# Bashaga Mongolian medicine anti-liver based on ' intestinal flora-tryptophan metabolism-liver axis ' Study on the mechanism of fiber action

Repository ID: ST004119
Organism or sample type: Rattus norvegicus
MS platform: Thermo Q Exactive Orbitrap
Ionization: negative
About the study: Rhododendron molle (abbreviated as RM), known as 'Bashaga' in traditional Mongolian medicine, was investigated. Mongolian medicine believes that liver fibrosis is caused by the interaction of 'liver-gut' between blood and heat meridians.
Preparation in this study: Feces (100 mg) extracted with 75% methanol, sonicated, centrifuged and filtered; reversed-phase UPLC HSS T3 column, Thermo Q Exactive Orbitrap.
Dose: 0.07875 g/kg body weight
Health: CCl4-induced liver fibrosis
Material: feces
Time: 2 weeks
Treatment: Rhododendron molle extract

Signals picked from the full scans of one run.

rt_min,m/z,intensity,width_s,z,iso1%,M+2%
6.12,432.3077,1.3e5,9,-,-,-
6.12,188.8606,8.2e4,41,-,-,-
6.12,264.7663,7.1e4,26,-,-,-
6.12,226.8690,7.0e4,9,-,-,-
6.12,175.9586,6.3e4,39,-,-,-
6.12,447.2753,5.4e4,11,-,-,-
6.12,287.7907,4.3e4,39,-,-,-
6.15,501.3221,5.3e5,13,1,30,-
6.15,537.2159,2.2e5,19,-,-,-
6.15,490.3533,1.4e5,13,1,41,-
6.15,277.1808,1.2e5,9,-,-,-
6.15,549.2881,9.6e4,15,-,-,-
6.15,359.2257,8.3e4,19,-,-,-
6.15,325.1654,8.3e4,13,-,-,-
6.15,554.2044,6.7e4,15,-,-,-
6.19,502.3539,2.5e5,9,-,-,-
6.19,551.2680,2.0e5,13,-,-,-
6.19,536.3397,1.3e5,15,-,-,-
6.19,622.1905,1.1e5,17,-,-,-
6.19,539.2680,7.0e4,21,-,-,-
6.19,207.1019,5.9e4,11,-,-,-
6.19,518.3187,5.5e4,17,-,-,-
6.23,638.3307,3.9e5,13,1,39,-
6.23,527.2599,3.7e5,15,1,30,-
6.23,201.8472,3.4e5,88,-,-,-
6.23,145.8610,3.1e5,92,-,-,-
6.23,176.8252,2.9e5,17,-,-,-
6.23,476.2634,2.7e5,13,1,45,-
6.23,491.2779,2.3e5,17,-,-,-
6.23,139.8716,2.2e5,49,-,-,-
6.23,372.1662,2.2e5,9,-,-,-
6.23,158.8456,1.8e5,21,-,-,-
6.23,161.8747,1.7e5,13,-,-,-
6.23,538.2338,1.5e5,15,-,-,-
6.23,224.8706,1.5e5,69,-,-,-
6.23,401.2338,1.3e5,9,-,-,-
6.23,211.1333,1.1e5,11,-,-,-
6.23,351.1843,1.1e5,21,-,-,-
6.23,534.3059,1.0e5,15,-,-,-
6.23,357.2643,9.9e4,19,-,-,-
6.23,301.0328,7.9e4,9,-,-,-
6.23,553.3385,6.6e4,43,-,-,-
6.23,541.2827,6.3e4,19,-,-,-
6.23,328.0521,4.4e4,34,-,-,-
6.23,528.3180,3.6e4,17,-,-,-
6.26,865.6185,5.4e5,6,-,-,-
6.26,534.1919,5.3e5,15,-,-,-
6.26,837.4953,4.9e5,9,1,44,-
6.26,505.2388,4.8e5,13,1,37,-
6.26,863.6033,4.0e5,9,1,42,-
6.26,867.5290,3.6e5,9,1,46,-
6.26,475.2471,3.5e5,17,1,23,-
6.26,552.1266,3.5e5,15,1,41,96
6.26,821.5329,3.2e5,9,-,-,-
6.26,449.2435,3.1e5,13,1,34,38
6.26,841.6181,3.0e5,11,1,46,-
6.26,483.2742,2.7e5,17,1,33,-
6.26,527.1479,2.2e5,6,-,-,-
6.26,873.5471,2.1e5,6,-,-,-
6.26,481.1807,2.0e5,9,-,-,-
6.26,497.2940,1.9e5,13,-,-,-
6.26,544.1771,1.9e5,11,-,-,-
6.26,559.1973,1.7e5,15,-,-,-
6.26,423.1871,1.7e5,9,-,-,-
6.26,667.4754,1.7e5,6,-,-,-
6.26,626.2183,1.7e5,6,-,-,-
6.26,345.2103,1.7e5,13,-,-,-
6.26,517.1559,1.6e5,11,-,-,-
6.26,383.2417,1.6e5,15,-,-,-
6.26,589.2302,1.6e5,15,-,-,-
6.26,508.2000,1.6e5,15,-,-,-
6.26,573.2511,1.5e5,9,-,-,-
6.26,544.2509,1.5e5,15,-,-,-
6.26,884.5146,1.4e5,6,-,-,-
6.26,391.4897,1.4e5,13,-,-,-
6.26,181.0709,1.3e5,32,-,-,-
6.26,423.2754,1.3e5,39,-,-,-
6.26,836.4868,1.2e5,6,-,-,-
6.26,545.3140,1.1e5,21,-,-,-
6.26,556.1205,1.1e5,13,-,-,-
6.26,525.1521,1.1e5,9,-,-,-
6.26,553.2833,1.1e5,13,-,-,-
6.26,760.3235,9.6e4,6,-,-,-
6.26,571.1956,8.8e4,13,-,-,-
6.26,134.8740,4.2e4,60,-,-,-
6.30,516.1499,2.9e5,11,-,-,-
6.30,391.3067,2.9e5,11,-,-,-
6.30,518.1464,2.4e5,11,1,44,-
6.30,492.2348,2.0e5,6,-,-,-
6.30,287.2227,1.9e5,13,-,-,-
6.30,505.2649,1.9e5,17,-,-,-
6.30,403.2484,1.8e5,9,-,-,-
6.30,539.2163,1.6e5,15,-,-,-
6.30,555.3308,1.5e5,15,-,-,-
6.30,567.2629,1.5e5,6,-,-,-
6.30,532.2135,1.5e5,11,-,-,-
6.30,879.6343,1.5e5,6,-,-,-
6.30,543.2339,1.0e5,11,-,-,-
6.30,170.8698,8.9e4,17,-,-,-
6.30,243.1963,8.7e4,11,-,-,-
6.30,563.2675,8.5e4,9,-,-,-
6.30,595.4217,7.7e4,26,-,-,-
6.30,570.3279,7.4e4,15,-,-,-
6.30,653.3722,5.6e4,15,-,-,-
6.33,417.2282,5.5e5,13,-,-,-
6.33,480.2236,2.2e5,11,-,-,-
6.33,537.3795,7.8e4,37,-,-,-
6.33,531.2980,6.3e4,17,-,-,-
6.33,161.8414,5.6e4,19,-,-,-
6.33,209.0659,5.1e4,9,-,-,-
6.37,431.3163,2.0e5,9,-,-,-
6.37,455.3164,1.9e5,11,-,-,-
6.37,551.3044,1.8e5,15,1,30,-
6.37,433.2957,1.1e5,13,-,-,-
6.37,253.1443,7.4e4,58,-,-,-
6.37,337.2382,6.7e4,11,-,-,-
6.37,365.2330,4.5e4,11,-,-,-
6.37,533.3112,4.5e4,17,-,-,-
6.37,295.1747,3.2e4,52,-,-,-
6.40,461.3273,5.4e5,32,1,27,-
6.40,170.8831,3.8e5,86,-,-,-
6.40,159.8776,1.8e5,82,-,-,-
6.40,488.3328,1.8e5,6,-,-,-
6.40,123.9007,8.2e4,56,-,-,-
6.40,529.3163,5.7e4,15,-,-,-
6.40,506.3195,5.3e4,58,-,-,-
6.40,480.3785,4.1e4,11,-,-,-
6.40,571.3091,3.9e4,11,-,-,-
6.40,475.2681,3.3e4,15,-,-,-
6.40,202.9407,3.3e4,22,-,-,-
6.44,407.3277,5.7e5,9,1,28,-
6.44,374.2447,5.1e5,9,-,-,-
6.44,186.8968,4.3e5,54,-,-,-
6.44,420.2504,4.2e5,9,-,-,-
6.44,521.3480,2.0e5,15,1,38,-
6.44,389.2006,1.7e5,11,-,-,-
6.44,212.8840,1.6e5,50,-,-,-
6.44,333.2073,1.1e5,19,-,-,-
6.44,180.9181,9.7e4,17,-,-,-
6.44,626.3326,7.9e4,9,-,-,-
6.44,206.9721,5.4e4,24,-,-,-
6.44,541.3747,5.2e4,15,-,-,-
6.44,279.7965,4.3e4,13,-,-,-
6.44,325.2014,3.2e4,20,-,-,-
6.44,585.3090,3.0e4,26,-,-,-
6.48,225.9261,2.8e5,78,-,-,-
6.48,453.2316,2.7e5,11,-,-,-
6.48,265.2172,1.8e5,13,-,-,-
6.48,242.0278,1.0e5,9,-,-,-
6.48,164.9263,7.8e4,48,-,-,-
6.48,618.3035,5.8e4,11,-,-,-
6.48,490.3253,5.7e4,28,-,-,-
6.48,379.2491,5.1e4,26,-,-,-
6.48,146.0236,4.1e4,19,-,-,-
6.51,469.2958,4.5e5,9,1,26,-
6.51,465.3220,3.0e5,13,-,-,-
6.51,283.1914,1.7e5,9,-,-,-
6.51,501.2883,1.5e5,13,-,-,-
6.51,659.3177,1.1e5,13,-,-,-
6.51,395.2107,8.7e4,9,-,-,-
6.51,511.3637,7.8e4,24,-,-,-
6.51,339.2540,7.4e4,19,-,-,-
6.51,211.9460,6.2e4,43,-,-,-
6.51,549.3438,4.4e4,13,-,-,-
6.51,332.1737,3.5e4,22,-,-,-
6.51,510.3517,3.1e4,28,-,-,-
6.51,154.9317,3.0e4,26,-,-,-
6.51,123.0075,2.7e4,17,-,-,-
6.55,388.3068,1.9e5,13,1,23,-
6.55,249.1129,1.2e5,9,-,-,-
6.55,193.8148,8.6e4,73,-,-,-
6.55,551.2683,8.3e4,11,-,-,-
6.55,469.3165,6.4e4,17,-,-,-
6.55,383.1898,5.4e4,11,-,-,-
6.55,259.9336,4.2e4,22,-,-,-
6.55,481.2981,4.1e4,15,-,-,-
6.55,258.9159,3.9e4,19,-,-,-
6.55,321.9042,3.8e4,22,-,-,-
6.55,249.9967,3.5e4,22,-,-,-
6.55,479.3009,3.4e4,22,-,-,-
6.58,305.1758,4.3e5,9,1,19,-
6.58,475.3435,2.9e5,32,1,34,-
6.58,387.2541,2.1e5,17,1,28,-
6.58,307.1164,1.6e5,7,-,-,-
6.58,224.8264,1.4e5,56,-,-,-
6.58,433.2594,1.1e5,13,-,-,-
6.58,361.2415,8.3e4,13,-,-,-
6.58,242.9432,7.8e4,45,-,-,-
6.58,127.8690,6.1e4,15,-,-,-
6.58,375.2198,4.5e4,19,-,-,-
6.58,531.3314,4.4e4,20,-,-,-
6.62,445.2957,3.5e5,11,1,27,-
6.62,504.3695,3.2e5,13,1,31,-
6.62,255.8220,2.4e5,26,-,-,-
6.62,201.8013,1.6e5,84,-,-,-
6.62,222.8293,1.5e5,48,-,-,-
6.62,417.2645,1.1e5,7,-,-,-
6.62,210.9493,8.5e4,22,-,-,-
6.62,235.9257,8.3e4,32,-,-,-
6.62,405.2312,7.6e4,13,-,-,-
6.62,508.2917,7.5e4,9,-,-,-
6.62,350.2367,7.0e4,13,-,-,-
6.62,419.2437,6.3e4,15,-,-,-
6.62,226.8691,6.1e4,48,-,-,-
6.62,176.8360,5.7e4,48,-,-,-
6.62,640.4502,5.7e4,50,-,-,-
6.62,447.2753,5.0e4,26,-,-,-
6.62,226.8235,4.6e4,17,-,-,-
6.62,275.9059,3.1e4,35,-,-,-
6.62,161.8489,2.9e4,13,-,-,-
6.62,110.9417,2.7e4,22,-,-,-
6.66,459.3120,4.1e5,15,1,25,-
6.66,433.3322,3.7e5,9,-,-,-
6.66,483.3117,2.9e5,11,-,-,-
6.66,295.1550,1.9e5,9,-,-,-
6.66,294.1811,1.8e5,17,-,-,-
6.66,158.9775,1.3e5,84,-,-,-
6.66,632.1535,1.1e5,7,-,-,-
6.66,623.3251,1.0e5,11,-,-,-
6.66,331.1912,7.7e4,9,-,-,-
6.66,146.9223,6.8e4,48,-,-,-
6.66,118.9257,3.1e4,11,-,-,-
6.66,653.4269,2.9e4,11,-,-,-
6.69,621.4004,3.2e5,9,1,35,-
6.69,503.3378,2.7e5,13,1,35,-
6.69,381.2276,1.1e5,26,-,-,-
6.69,638.3896,6.8e4,9,-,-,-
6.69,207.9305,5.6e4,50,-,-,-
6.69,461.2915,4.8e4,35,-,-,-
6.69,111.0186,4.3e4,28,-,-,-
6.73,215.1647,2.2e5,13,-,-,-
6.73,639.4472,1.4e5,81,-,-,-
6.73,191.1069,9.3e4,45,-,-,-
6.73,801.3739,7.5e4,9,-,-,-
6.73,377.2099,6.9e4,9,-,-,-
6.73,467.3138,6.8e4,11,-,-,-
6.73,181.9166,6.2e4,45,-,-,-
6.73,467.2846,4.8e4,11,-,-,-
6.73,207.1020,3.2e4,37,-,-,-
6.76,403.2487,4.7e5,11,1,24,-
6.76,484.3020,4.1e5,9,1,22,-
6.76,477.3584,3.3e5,15,1,38,-
6.76,506.2496,3.2e5,11,-,-,-
6.76,185.8648,2.1e5,86,-,-,-
6.76,618.1741,1.5e5,17,1,48,88
6.76,345.2102,1.5e5,15,-,-,-
6.76,538.1873,1.4e5,11,1,32,-
6.76,533.2575,1.3e5,11,-,-,-
6.76,137.0232,9.2e4,73,-,-,-
6.76,307.1914,8.9e4,15,-,-,-
6.76,489.1942,8.6e4,15,-,-,-
6.76,377.2696,8.3e4,9,-,-,-
6.76,144.9422,8.2e4,15,-,-,-
6.76,341.2693,7.5e4,9,-,-,-
6.76,655.2768,7.4e4,9,-,-,-
6.76,166.8907,7.3e4,73,-,-,-
6.76,120.8975,7.0e4,58,-,-,-
6.76,353.2003,5.6e4,19,-,-,-
6.76,203.8442,5.3e4,43,-,-,-
6.76,193.9100,4.8e4,30,-,-,-
6.76,176.8424,4.6e4,45,-,-,-
6.80,383.3277,4.8e5,9,-,-,-
6.80,847.6079,4.0e5,9,1,52,-
6.80,450.2624,3.5e5,13,1,20,-
6.80,587.2897,3.3e5,9,1,28,-
6.80,469.2956,2.5e5,11,-,-,-
6.80,917.6867,1.9e5,11,1,78,-
6.80,501.2891,1.6e5,13,-,-,-
6.80,538.3135,1.5e5,9,-,-,-
6.80,470.2988,1.4e5,6,-,-,-
6.80,557.2567,1.4e5,9,-,-,-
6.80,153.8989,1.3e5,54,-,-,-
6.80,593.3064,1.2e5,11,-,-,-
6.80,541.2942,1.2e5,9,-,-,-
6.80,425.2462,1.1e5,15,-,-,-
6.80,467.2472,1.1e5,9,-,-,-
6.80,395.2103,1.1e5,9,-,-,-
6.80,523.3277,8.9e4,9,-,-,-
6.80,671.2498,8.9e4,13,-,-,-
6.80,610.2236,8.0e4,11,-,-,-
6.80,458.3016,7.6e4,13,-,-,-
6.80,119.9457,7.6e4,73,-,-,-
6.80,583.1997,7.1e4,15,-,-,-
6.80,237.0612,6.8e4,22,-,-,-
6.80,356.0470,6.3e4,28,-,-,-
6.80,473.2308,5.1e4,11,-,-,-
6.80,138.8590,4.6e4,19,-,-,-
6.80,155.8960,4.5e4,33,-,-,-
6.84,603.2615,4.3e5,13,1,34,24
6.84,620.2507,3.4e5,11,1,35,-
6.84,539.2992,2.9e5,9,-,-,-
6.84,224.9083,2.2e5,58,-,-,-
6.84,266.1032,2.0e5,9,-,-,-
6.84,425.2908,1.7e5,40,-,-,-
6.84,455.2471,1.6e5,13,-,-,-
6.84,335.2226,1.6e5,11,-,-,-
6.84,522.3262,1.6e5,9,-,-,-
6.84,311.1687,1.1e5,54,-,-,-
6.84,601.2689,7.1e4,9,-,-,-
6.84,362.8753,6.1e4,48,-,-,-
6.84,155.8646,5.7e4,37,-,-,-
6.84,225.1491,5.5e4,39,-,-,-
6.84,617.2416,5.3e4,11,-,-,-
6.84,637.4312,5.2e4,73,-,-,-
6.84,570.3278,5.1e4,15,-,-,-
6.84,178.9149,5.1e4,20,-,-,-
6.84,663.4448,5.1e4,28,-,-,-
6.84,383.3531,5.1e4,39,-,-,-
6.84,190.0138,4.6e4,48,-,-,-
6.87,312.2259,1.6e5,9,-,-,-
6.87,387.2540,1.4e5,13,-,-,-
6.87,449.2909,1.3e5,17,-,-,-
6.87,423.3114,1.1e5,9,-,-,-
6.87,455.2805,1.0e5,11,-,-,-
6.87,497.3213,1.0e5,11,-,-,-
6.87,555.3322,9.5e4,19,-,-,-
6.87,329.0280,5.1e4,30,-,-,-
6.87,190.8578,4.4e4,48,-,-,-
6.87,146.0236,3.6e4,17,-,-,-
6.87,287.7907,3.5e4,22,-,-,-
6.91,620.1900,3.5e5,9,1,27,92
6.91,584.2127,3.0e5,11,1,41,59
6.91,433.3321,2.0e5,11,-,-,-
6.91,570.1605,2.0e5,9,-,-,-
6.91,508.2914,2.0e5,9,-,-,-
6.91,760.3882,1.1e5,9,-,-,-
6.91,527.3026,9.2e4,19,-,-,-
6.91,624.1828,9.0e4,6,-,-,-
6.91,551.2606,8.9e4,13,-,-,-
6.91,325.2382,8.6e4,17,-,-,-
6.91,465.2856,7.6e4,13,1,44,-
6.91,388.1611,7.2e4,9,-,-,-
6.91,419.2802,6.8e4,24,-,-,-
6.91,611.2306,5.4e4,13,-,-,-
6.91,209.8331,3.7e4,15,-,-,-
6.91,439.1287,3.7e4,13,-,-,-
6.91,163.8459,3.4e4,15,-,-,-
6.91,507.3146,3.4e4,33,-,-,-
6.91,401.0877,3.3e4,17,-,-,-
6.91,585.3268,3.2e4,9,-,-,-
6.91,234.1577,3.2e4,22,-,-,-
6.91,148.9668,2.9e4,45,-,-,-
6.94,556.3491,2.6e5,22,1,35,-
6.94,476.2782,2.5e5,6,1,32,-
6.94,537.3251,2.1e5,17,-,-,-
6.94,219.8449,1.7e5,22,-,-,-
6.94,320.8862,1.3e5,50,-,-,-
6.94,481.3535,1.3e5,13,-,-,-
6.94,221.8420,1.2e5,22,-,-,-
6.94,426.2943,5.3e4,22,-,-,-
6.94,258.9158,4.3e4,17,-,-,-
6.94,157.8619,3.9e4,13,-,-,-
6.94,178.9481,3.8e4,43,-,-,-
6.94,393.2282,3.3e4,19,-,-,-
6.94,118.9650,3.2e4,43,-,-,-
6.94,685.3639,2.9e4,9,-,-,-
6.98,209.9484,5.1e5,17,1,13,-
6.98,245.8944,4.0e5,20,-,-,-
6.98,124.8899,4.0e5,80,-,-,-
6.98,497.2939,3.1e5,47,1,28,-
6.98,257.8190,2.2e5,22,-,-,-
6.98,102.9474,1.8e5,54,-,-,-
6.98,207.9179,1.8e5,52,-,-,-
6.98,441.3007,1.6e5,11,-,-,-
6.98,467.3378,1.6e5,7,-,-,-
6.98,222.8736,1.5e5,82,-,-,-
6.98,213.9160,1.5e5,48,-,-,-
6.98,207.8361,1.3e5,17,-,-,-
6.98,103.9189,1.2e5,48,-,-,-
6.98,188.8938,1.2e5,52,-,-,-
6.98,205.8390,1.1e5,20,-,-,-
6.98,180.8987,9.8e4,45,-,-,-
6.98,149.9120,9.4e4,20,-,-,-
6.98,336.8587,9.3e4,17,-,-,-
6.98,125.8719,9.2e4,39,-,-,-
6.98,239.9032,8.8e4,50,-,-,-
6.98,363.2540,8.7e4,13,-,-,-
6.98,243.1962,8.5e4,13,-,-,-
6.98,259.8160,7.9e4,17,-,-,-
6.98,427.2849,7.8e4,11,-,-,-
6.98,215.8799,7.5e4,48,-,-,-
6.98,307.8558,6.9e4,20,-,-,-
6.98,304.9143,6.7e4,15,-,-,-
6.98,643.4704,6.1e4,22,-,-,-
6.98,443.2798,5.8e4,26,-,-,-
6.98,488.3101,5.7e4,9,-,-,-
6.98,178.8331,5.7e4,45,-,-,-
6.98,226.8235,5.5e4,11,-,-,-
6.98,127.8690,5.5e4,15,-,-,-
6.98,104.9267,5.5e4,17,-,-,-
6.98,217.8650,4.9e4,35,-,-,-
6.98,259.9335,4.8e4,13,-,-,-
6.98,521.3297,4.6e4,15,-,-,-
6.98,431.3164,4.4e4,13,-,-,-
6.98,218.8760,4.4e4,54,-,-,-
6.98,561.3411,4.4e4,11,-,-,-
6.98,549.2883,4.3e4,11,-,-,-
6.98,328.0522,4.1e4,28,-,-,-
6.98,310.8578,3.5e4,19,-,-,-
6.98,163.9503,3.2e4,30,-,-,-
